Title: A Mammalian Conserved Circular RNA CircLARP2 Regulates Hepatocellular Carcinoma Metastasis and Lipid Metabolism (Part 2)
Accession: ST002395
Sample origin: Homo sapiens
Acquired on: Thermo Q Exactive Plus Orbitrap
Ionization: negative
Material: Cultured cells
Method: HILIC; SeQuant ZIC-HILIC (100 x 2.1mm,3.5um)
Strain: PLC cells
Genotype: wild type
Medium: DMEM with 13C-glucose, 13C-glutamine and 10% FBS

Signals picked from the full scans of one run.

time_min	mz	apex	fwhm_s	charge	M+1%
5.35	538.869	3.4e5	7	-	-
5.35	442.894	3.3e5	6	-	-
5.35	482.837	3.2e5	7	-	-
5.35	199.851	3.2e5	4	-	-
5.35	668.841	2.7e5	6	-	-
5.35	570.281	2.4e5	2	1	29
5.35	510.320	2.0e5	3	-	-
5.35	498.913	1.9e5	5	-	-
5.35	674.843	1.7e5	4	-	-
5.35	386.862	4.3e5	7	-	-
5.35	510.883	3.2e5	6	-	-
5.35	578.870	2.4e5	6	-	-
5.35	324.877	2.1e5	6	-	-
5.36	662.269	1.8e5	2	-	-
5.36	529.304	9.9e5	3	1	30
5.36	594.282	3.2e5	2	1	49
5.37	520.266	8.1e5	2	1	29
5.37	464.318	7.4e5	2	-	-
5.37	523.275	3.8e5	2	1	28
5.37	326.903	2.6e5	9	-	-
5.37	597.291	2.0e5	2	-	-
5.37	591.263	1.8e5	2	-	-
5.38	467.328	1.1e6	2	1	34
5.38	465.321	1.1e6	3	-	-
5.38	461.309	4.5e5	2	-	-
5.38	460.305	4.2e5	2	-	-
5.38	588.253	3.5e5	2	1	28
5.38	644.329	2.9e5	2	1	61
5.38	552.203	2.4e5	2	1	45
5.38	258.916	2.1e5	9	-	-
5.38	458.298	2.1e5	2	-	-
5.38	158.978	1.9e5	5	-	-
5.38	533.309	1.9e5	2	-	-
5.38	472.437	1.1e6	2	1	25
5.38	463.315	7.8e5	2	-	-
5.38	469.335	7.2e5	3	1	14
5.38	462.312	6.2e5	3	-	-
5.38	466.325	6.2e5	3	-	-
5.38	255.233	2.4e5	3	-	-
5.38	459.302	2.2e5	2	-	-
5.38	535.316	2.0e5	3	-	-
5.38	465.214	2.1e5	5	-	-
5.39	323.259	4.6e5	3	1	22
5.39	616.362	2.4e5	2	1	41
5.40	619.372	2.3e5	2	-	-
5.41	368.280	1.7e5	2	-	-
5.41	841.307	2.4e5	3	-	-
5.41	442.256	2.1e5	6	-	-
5.41	297.243	1.8e5	3	-	-
5.41	421.226	2.7e5	8	-	-
5.41	508.331	1.8e5	2	-	-
5.41	838.296	1.7e5	3	1	40
5.42	559.328	8.0e5	2	1	25
5.42	655.302	5.9e5	3	1	32
5.42	575.376	5.5e5	3	-	-
5.42	281.248	5.4e5	2	1	20
5.42	773.319	5.3e5	3	1	35
5.42	652.292	5.0e5	2	1	30
5.42	649.384	3.5e5	3	1	45
5.42	647.377	2.8e5	3	-	-
5.42	683.333	2.5e5	3	-	-
5.42	648.381	2.2e5	2	-	-
5.42	720.279	2.2e5	2	1	48
5.43	509.335	1.0e6	2	1	25
5.43	576.380	9.1e5	3	-	-
5.43	441.252	8.2e5	7	-	-
5.43	702.321	8.0e5	3	1	33
5.43	506.324	7.7e5	2	1	31
5.43	574.373	5.7e5	2	-	-
5.43	556.317	5.7e5	2	1	32
5.43	770.309	3.3e5	3	1	45
5.43	723.290	2.8e5	2	1	32
5.43	627.315	2.5e5	3	1	31
5.43	641.287	2.4e5	2	1	58
5.43	624.305	2.4e5	3	-	-
5.43	646.373	2.3e5	2	-	-
5.43	414.322	2.5e5	2	-	-
5.43	638.277	1.8e5	2	1	42
5.44	422.268	4.0e5	2	1	24
5.45	691.355	4.1e5	4	-	-
5.45	693.362	3.0e5	4	1	28
5.45	690.352	2.6e5	4	-	-
5.45	681.296	1.9e5	3	-	-
5.45	360.275	1.7e5	2	-	-
5.46	148.061	9.3e5	8	-	-
5.46	530.301	6.7e5	3	-	-
5.46	490.343	6.4e5	3	-	-
5.46	613.335	3.2e5	3	-	-
5.46	610.325	2.8e5	3	-	-
5.46	486.330	2.3e5	2	-	-
5.46	265.266	2.3e5	2	-	-
5.46	654.307	2.0e5	3	-	-
5.47	618.351	8.0e5	3	-	-
5.47	489.340	4.7e5	2	-	-
5.47	616.345	4.3e5	3	-	-
5.47	637.313	2.6e5	3	-	-
5.47	612.261	2.3e5	3	-	-
5.47	620.358	1.0e6	3	-	-
5.47	625.375	1.0e6	4	1	19
5.47	622.365	1.0e6	3	-	-
